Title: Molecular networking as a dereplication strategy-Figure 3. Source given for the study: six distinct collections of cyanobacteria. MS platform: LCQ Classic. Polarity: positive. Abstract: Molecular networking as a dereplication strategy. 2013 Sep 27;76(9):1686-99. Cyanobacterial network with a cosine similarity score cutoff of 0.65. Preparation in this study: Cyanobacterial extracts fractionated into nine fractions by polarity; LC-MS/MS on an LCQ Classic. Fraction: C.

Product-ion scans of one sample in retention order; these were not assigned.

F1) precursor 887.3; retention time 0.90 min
591.0  14;
607.1  4;
608.1  6;
609.1  100;
629.1  1;
737.1  1;
809.9  1;
818.2  1;
819.1  1;
854.0  1;
864.8  2;
869.3  2;
887.1  19

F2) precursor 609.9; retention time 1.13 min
221.1  3;
236.8  1;
238.0  2;
261.0  2;
284.7  19;
291.9  6;
297.9  3;
298.6  5;
307.6  18;
318.0  2;
320.3  2;
321.2  6;
324.8  3;
325.4  7;
354.8  100;
367.6  8;
370.8  8;
381.5  1;
430.7  3;
441.3  3;
488.8  2

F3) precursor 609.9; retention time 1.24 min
238.2  4;
261.8  2;
266.9  2;
269.0  5;
284.6  13;
298.5  2;
307.6  15;
308.5  3;
309.6  3;
311.8  2;
321.4  3;
322.7  1;
323.8  2;
325.2  4;
354.8  100;
370.9  7;
372.4  5;
414.9  6;
441.2  1;
488.5  2

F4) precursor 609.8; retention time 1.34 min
238.6  9;
260.6  4;
266.8  3;
268.9  1;
284.8  17;
289.9  3;
295.0  2;
297.5  6;
307.7  22;
309.5  1;
321.1  3;
323.1  9;
325.1  12;
354.8  100;
364.9  6;
370.7  4;
372.5  3;
395.3  10;
414.7  2;
521.9  4

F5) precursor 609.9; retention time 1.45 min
238.5  9;
261.2  2;
266.9  3;
268.9  6;
284.6  14;
298.7  5;
300.3  2;
307.6  33;
309.6  1;
321.6  1;
324.9  5;
354.8  100;
372.3  2;
414.5  2;
432.2  3;
542.1  4

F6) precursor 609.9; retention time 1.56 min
238.5  12;
261.6  1;
266.9  5;
268.6  6;
281.6  2;
284.6  13;
291.5  3;
294.2  1;
298.4  3;
307.6  14;
323.8  3;
324.9  3;
326.8  2;
339.0  6;
354.8  100;
370.9  3;
395.2  1;
414.7  5;
488.6  5;
558.9  4;
592.0  2;
610.0  3

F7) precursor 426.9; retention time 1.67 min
241.7  2;
242.7  3;
259.5  2;
260.7  36;
264.8  7;
278.3  6;
283.6  3;
301.5  89;
302.6  5;
305.6  8;
313.5  15;
320.6  100;
331.2  7;
332.6  20;
342.3  3;
350.0  3;
350.6  16;
361.0  7;
373.1  2;
380.7  3;
420.5  3;
421.4  20

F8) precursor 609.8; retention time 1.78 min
237.5  2;
238.6  6;
266.9  1;
268.9  4;
284.6  11;
289.5  2;
291.8  4;
297.9  2;
298.6  10;
307.6  17;
315.8  1;
321.4  6;
325.1  6;
354.8  100;
363.5  2;
367.8  3;
370.7  4;
372.5  6;
414.7  4;
488.8  2;
591.7  2;
592.4  1

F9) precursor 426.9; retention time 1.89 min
260.7  31;
264.7  5;
278.4  5;
283.4  10;
300.5  6;
301.5  85;
302.6  7;
305.4  13;
313.4  11;
315.2  3;
320.6  100;
331.0  3;
331.6  8;
332.6  24;
341.9  4;
350.6  30;
359.9  4;
360.6  3;
361.4  10;
380.7  4;
420.7  10;
421.5  23

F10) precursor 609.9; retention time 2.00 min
238.6  5;
261.1  12;
267.0  9;
268.9  28;
284.4  18;
296.7  2;
307.6  10;
320.9  6;
321.7  10;
325.4  3;
354.8  100;
366.7  5;
371.9  4;
372.8  2;
414.8  8;
441.5  8;
455.7  7;
470.3  4;
488.7  2;
494.7  6;
507.1  5;
610.2  8

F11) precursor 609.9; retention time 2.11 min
237.9  6;
238.6  6;
261.5  3;
267.0  5;
270.9  1;
284.7  19;
289.8  2;
298.1  3;
298.8  5;
307.7  23;
320.9  3;
321.6  3;
323.4  4;
325.2  6;
354.8  100;
358.4  1;
368.3  3;
372.0  3;
414.1  2;
414.7  2;
418.1  2;
441.4  3

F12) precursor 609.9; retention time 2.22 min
238.5  7;
268.9  2;
284.8  13;
291.7  2;
297.6  4;
298.4  6;
307.5  21;
321.6  7;
322.5  2;
324.8  2;
325.5  5;
354.2  2;
354.8  100;
370.6  6;
371.9  2;
372.6  5;
386.2  2;
414.8  3;
418.6  3;
488.8  11;
541.4  4;
576.9  2

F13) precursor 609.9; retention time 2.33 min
230.6  1;
238.7  7;
250.7  1;
261.4  3;
284.5  26;
298.6  16;
307.7  7;
309.4  5;
319.9  2;
321.0  3;
321.9  2;
325.4  6;
354.8  100;
365.3  1;
369.4  2;
371.1  1;
386.6  4;
414.7  6;
488.7  6;
546.0  3;
592.6  3

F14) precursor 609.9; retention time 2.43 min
238.4  2;
240.8  2;
252.1  3;
261.3  1;
268.9  1;
284.7  18;
298.4  10;
301.9  3;
307.6  12;
309.4  2;
321.8  15;
325.1  10;
341.6  8;
354.8  100;
370.8  8;
372.6  13;
386.4  2;
395.6  2;
414.7  2;
417.0  3;
449.6  2;
576.6  7

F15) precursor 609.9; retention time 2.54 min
222.7  3;
238.5  3;
261.2  4;
269.0  4;
280.9  2;
284.7  30;
291.5  1;
298.6  6;
302.0  2;
307.7  13;
320.1  2;
321.4  3;
325.3  3;
354.0  1;
354.8  100;
370.6  5;
372.3  4;
386.2  5;
488.8  2;
507.7  1;
592.1  2

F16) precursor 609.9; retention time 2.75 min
238.6  6;
267.0  1;
268.9  7;
284.7  24;
291.9  2;
298.6  13;
302.4  1;
307.0  1;
307.7  8;
321.6  2;
325.3  4;
354.8  100;
370.7  4;
372.2  4;
385.9  1;
386.5  3;
414.8  3;
488.7  2;
576.8  1

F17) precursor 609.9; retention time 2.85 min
237.1  1;
238.6  8;
266.9  3;
268.9  7;
282.6  1;
284.7  24;
298.5  10;
302.4  2;
307.6  8;
308.9  2;
321.5  4;
325.2  2;
354.8  100;
370.7  4;
372.4  4;
386.5  3;
414.8  3;
418.4  1;
488.8  4;
576.8  4;
592.3  1

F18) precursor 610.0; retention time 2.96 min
220.8  1;
238.4  10;
260.9  1;
268.9  8;
280.6  1;
284.7  33;
286.4  2;
291.6  4;
298.0  1;
307.6  13;
321.6  4;
324.6  2;
325.3  1;
344.8  2;
354.1  5;
354.9  100;
367.6  7;
372.0  3;
372.6  5;
418.0  1;
441.6  1;
488.9  6

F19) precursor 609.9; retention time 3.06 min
237.8  2;
238.6  8;
247.8  3;
266.7  6;
268.3  3;
268.9  7;
284.7  15;
298.3  5;
299.5  2;
307.5  24;
308.7  9;
325.3  5;
354.8  100;
370.9  2;
372.6  3;
386.4  6;
414.9  5;
418.5  2;
432.5  2;
477.0  2;
488.7  4;
507.0  2

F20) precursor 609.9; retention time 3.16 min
249.7  2;
266.8  3;
269.0  2;
282.4  6;
284.6  33;
291.7  2;
298.4  16;
302.2  3;
307.6  20;
321.2  16;
324.8  7;
354.1  3;
354.8  100;
369.8  3;
370.7  9;
372.2  11;
395.0  8;
418.0  2;
441.4  3;
488.6  2;
576.6  4;
591.0  3

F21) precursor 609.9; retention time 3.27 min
238.4  6;
266.6  5;
268.7  2;
283.5  2;
284.7  15;
292.0  2;
297.3  2;
298.3  17;
307.1  6;
307.8  10;
321.5  8;
354.2  10;
354.8  100;
371.1  9;
372.2  3;
414.6  6;
488.7  9;
576.6  4;
609.9  5

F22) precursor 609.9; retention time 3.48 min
208.8  1;
238.6  4;
268.9  10;
284.5  18;
298.6  7;
302.4  3;
305.4  1;
307.6  8;
309.1  1;
321.6  7;
324.6  2;
325.5  2;
354.2  1;
354.8  100;
370.5  2;
371.7  1;
372.6  3;
395.4  1;
414.8  10;
488.7  4;
521.2  3;
576.4  2

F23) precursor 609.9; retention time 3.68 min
238.4  5;
261.3  1;
266.8  2;
268.8  9;
284.7  29;
294.9  1;
298.5  13;
307.6  11;
317.3  2;
321.6  10;
324.0  2;
324.9  4;
338.5  2;
344.5  1;
354.8  100;
356.4  4;
372.6  9;
414.7  10;
432.0  2;
488.5  2;
576.6  4;
600.5  2

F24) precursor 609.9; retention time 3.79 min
221.0  1;
238.6  5;
261.4  2;
267.0  3;
268.7  10;
284.6  15;
298.4  5;
307.8  9;
309.3  6;
311.5  1;
321.2  5;
322.7  1;
325.1  3;
344.2  9;
354.8  100;
365.4  2;
367.4  1;
370.4  5;
372.3  6;
414.8  6;
418.5  1;
441.6  1

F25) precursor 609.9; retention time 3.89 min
238.3  2;
251.0  3;
268.7  3;
284.7  28;
291.9  4;
298.4  9;
307.6  14;
321.4  10;
324.8  2;
354.2  13;
354.9  100;
370.5  6;
372.6  14;
576.7  3

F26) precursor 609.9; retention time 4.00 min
219.7  2;
225.0  5;
241.0  2;
267.0  1;
269.0  2;
284.6  40;
298.5  8;
299.5  3;
307.7  16;
308.8  4;
312.6  1;
321.6  8;
323.3  1;
325.1  7;
353.7  3;
354.8  100;
370.7  11;
372.5  4;
414.5  2;
418.3  1;
488.8  9;
577.1  2

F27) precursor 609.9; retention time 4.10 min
208.7  6;
220.7  1;
238.4  4;
240.9  1;
266.9  3;
269.0  4;
283.9  4;
284.7  22;
298.5  16;
307.6  15;
321.8  6;
324.4  4;
325.2  13;
354.8  100;
355.6  1;
370.7  9;
372.4  6;
414.9  4;
418.7  8;
488.7  7;
548.4  3;
576.7  3

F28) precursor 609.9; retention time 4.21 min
237.4  3;
238.7  14;
266.8  1;
268.9  9;
284.7  19;
298.5  10;
307.7  13;
308.7  9;
321.3  9;
322.6  3;
325.3  6;
343.5  2;
354.7  100;
367.8  2;
370.8  5;
372.2  3;
414.7  8;
488.7  5;
551.6  3;
576.6  2

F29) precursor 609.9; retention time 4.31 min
237.7  1;
238.5  2;
269.0  8;
282.5  2;
284.6  21;
298.2  6;
298.9  3;
306.4  2;
307.6  14;
308.9  6;
324.6  7;
325.4  1;
353.7  4;
354.8  100;
370.6  13;
381.4  2;
414.5  5;
576.7  3

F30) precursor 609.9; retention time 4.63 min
257.1  2;
266.8  4;
269.2  1;
284.8  28;
291.9  2;
298.6  16;
307.6  7;
321.7  3;
325.4  4;
354.8  100;
369.8  1;
370.8  7;
372.1  5;
372.7  2;
414.7  2;
576.7  2
